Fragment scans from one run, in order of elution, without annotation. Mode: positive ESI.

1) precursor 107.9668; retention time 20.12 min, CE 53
m/z:
92.0020
rel_int:
10000

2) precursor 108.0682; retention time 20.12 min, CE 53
m/z:
55.3248; 57.6384; 62.9999; 65.8757; 71.8548; 80.5342
rel_int:
5171; 5260; 10000; 4841; 5853; 5753

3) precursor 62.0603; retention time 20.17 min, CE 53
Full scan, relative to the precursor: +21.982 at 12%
m/z:
51.9455; 52.2171; 62.0604
rel_int:
977; 1058; 10000

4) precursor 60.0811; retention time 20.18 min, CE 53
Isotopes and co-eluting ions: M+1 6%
m/z:
60.0448; 60.0559; 60.0811
rel_int:
665; 130; 10000

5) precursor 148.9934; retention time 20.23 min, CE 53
m/z:
50.1790; 53.8112; 61.9422; 68.5586; 117.9330
rel_int:
7695; 8179; 8306; 10000; 9370

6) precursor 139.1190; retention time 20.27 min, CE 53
m/z:
70.0832; 92.1103; 93.9651
rel_int:
1423; 10000; 1433

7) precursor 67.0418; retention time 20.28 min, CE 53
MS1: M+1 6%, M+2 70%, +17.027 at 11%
m/z:
63.1410; 63.2497
rel_int:
10000; 9240

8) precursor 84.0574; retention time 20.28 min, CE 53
m/z:
56.0497; 84.0558
rel_int:
6961; 10000

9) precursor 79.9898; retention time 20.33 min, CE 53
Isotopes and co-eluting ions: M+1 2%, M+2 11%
m/z:
57.1215; 60.0859; 65.1794; 65.7830; 67.2066; 72.3561
rel_int:
8608; 8640; 8256; 7820; 8545; 10000

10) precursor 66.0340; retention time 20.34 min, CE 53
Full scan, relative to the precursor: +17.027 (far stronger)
m/z:
59.8835; 60.2609; 63.4002; 64.3906; 66.0340
rel_int:
373; 306; 300; 407; 10000

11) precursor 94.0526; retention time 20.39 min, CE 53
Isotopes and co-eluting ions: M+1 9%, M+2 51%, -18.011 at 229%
m/z:
51.6482; 52.0185; 53.9393; 54.6527; 59.8142
rel_int:
7005; 10000; 7761; 7299; 7482

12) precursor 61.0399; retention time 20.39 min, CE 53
m/z:
54.7586; 55.7147; 61.0399
rel_int:
1001; 1191; 10000

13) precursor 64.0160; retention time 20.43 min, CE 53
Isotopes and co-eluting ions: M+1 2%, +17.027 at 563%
m/z:
64.0185
rel_int:
10000

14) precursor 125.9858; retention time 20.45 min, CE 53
m/z:
92.0024; 106.8885
rel_int:
10000; 8198

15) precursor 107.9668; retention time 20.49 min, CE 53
m/z:
55.3675; 56.2782; 56.5736; 62.9999; 67.2337; 86.7201
rel_int:
7585; 6280; 7063; 10000; 9196; 9859

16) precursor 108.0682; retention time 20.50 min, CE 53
m/z:
57.2896; 57.4098; 57.6413; 61.0154; 65.4357; 67.3429; 85.6277; 87.8410; 88.6566
rel_int:
9005; 9719; 9339; 8914; 7840; 8855; 9097; 10000; 9254

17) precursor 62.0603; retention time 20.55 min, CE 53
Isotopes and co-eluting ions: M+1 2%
m/z:
56.8520; 62.0604
rel_int:
832; 10000

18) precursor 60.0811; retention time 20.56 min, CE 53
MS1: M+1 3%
m/z:
60.0447; 60.0559; 60.0811
rel_int:
617; 150; 10000

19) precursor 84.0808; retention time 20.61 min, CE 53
m/z:
56.0499; 84.0808
rel_int:
3047; 10000

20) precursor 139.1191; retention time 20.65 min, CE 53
m/z:
74.0869; 92.1104; 98.0847
rel_int:
1195; 10000; 1368

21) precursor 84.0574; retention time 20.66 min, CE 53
m/z:
56.0498; 63.9509; 76.0322
rel_int:
10000; 7373; 7139

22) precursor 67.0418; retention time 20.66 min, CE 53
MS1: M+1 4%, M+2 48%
m/z:
50.9570
rel_int:
10000

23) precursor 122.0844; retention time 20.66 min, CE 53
m/z:
75.0757; 105.0701; 108.0108; 122.0846
rel_int:
10000; 3408; 677; 1722

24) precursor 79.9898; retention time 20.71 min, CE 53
m/z:
52.2501; 63.9788; 64.3141; 66.4852; 74.8279
rel_int:
9860; 8633; 8170; 10000; 9695

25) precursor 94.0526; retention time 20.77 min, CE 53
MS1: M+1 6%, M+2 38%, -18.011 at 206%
m/z:
52.0187; 63.9784; 74.9096; 76.0657; 92.0041
rel_int:
10000; 7251; 4963; 5044; 9912

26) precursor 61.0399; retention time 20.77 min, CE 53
m/z:
52.5099; 61.0399
rel_int:
1017; 10000

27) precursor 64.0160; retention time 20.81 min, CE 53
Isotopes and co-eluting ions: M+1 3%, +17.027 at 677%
m/z:
50.5219; 50.9062; 56.0394; 60.4904; 61.0882; 64.0186
rel_int:
3540; 3064; 4150; 4016; 3362; 10000

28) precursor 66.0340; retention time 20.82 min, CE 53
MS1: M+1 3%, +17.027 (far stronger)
m/z:
50.8872; 54.6465; 66.0341
rel_int:
387; 358; 10000

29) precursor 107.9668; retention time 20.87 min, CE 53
m/z:
54.0186; 63.0000; 71.9059; 92.0050
rel_int:
7127; 10000; 7179; 8506

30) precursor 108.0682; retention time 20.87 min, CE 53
m/z:
58.8685; 59.1165; 60.1130; 60.5858; 62.8632; 73.8739; 92.0025
rel_int:
7607; 7559; 8936; 9681; 9134; 8485; 10000

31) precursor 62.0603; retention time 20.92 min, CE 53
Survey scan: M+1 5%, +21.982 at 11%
m/z:
61.2730; 62.0603
rel_int:
1359; 10000

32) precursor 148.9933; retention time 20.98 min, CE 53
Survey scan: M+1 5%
m/z:
60.2257; 74.6068; 78.2206; 80.6946; 93.1854
rel_int:
8105; 9653; 8706; 10000; 8643

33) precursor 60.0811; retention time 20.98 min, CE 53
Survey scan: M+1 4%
m/z:
60.0448; 60.0558; 60.0811
rel_int:
683; 124; 10000

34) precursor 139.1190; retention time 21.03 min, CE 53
m/z:
52.7562; 56.4859; 87.8989; 92.1104; 99.3054
rel_int:
1558; 1578; 2094; 10000; 1805

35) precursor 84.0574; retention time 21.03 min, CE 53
m/z:
56.0497
rel_int:
10000

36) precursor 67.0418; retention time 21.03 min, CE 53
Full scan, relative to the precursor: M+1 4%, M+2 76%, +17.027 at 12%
m/z:
51.2774; 54.7390
rel_int:
7798; 10000

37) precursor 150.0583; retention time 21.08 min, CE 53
m/z:
56.0499; 61.0109; 104.0529; 133.0321; 150.0582
rel_int:
9375; 10000; 6152; 2629; 1370

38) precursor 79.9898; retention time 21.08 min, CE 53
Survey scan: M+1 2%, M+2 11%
m/z:
69.8792
rel_int:
10000

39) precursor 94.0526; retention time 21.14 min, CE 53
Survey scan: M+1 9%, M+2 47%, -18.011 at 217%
m/z:
52.0186; 54.1252; 55.7075; 62.0598; 63.3400; 67.0415; 70.6363
rel_int:
10000; 6357; 6265; 6602; 5977; 6743; 6182

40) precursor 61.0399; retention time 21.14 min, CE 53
m/z:
61.0287; 61.0399; 61.0780; 61.0843
rel_int:
3042; 10000; 957; 6128

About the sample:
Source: Mus musculus
Instrument: Thermo Q Exactive Orbitrap
Material: duodenum intestinal content
Dose: 3 µg per mouse
Time: 4 h after injection
Treatment: intracerebroventricular leptin
Sample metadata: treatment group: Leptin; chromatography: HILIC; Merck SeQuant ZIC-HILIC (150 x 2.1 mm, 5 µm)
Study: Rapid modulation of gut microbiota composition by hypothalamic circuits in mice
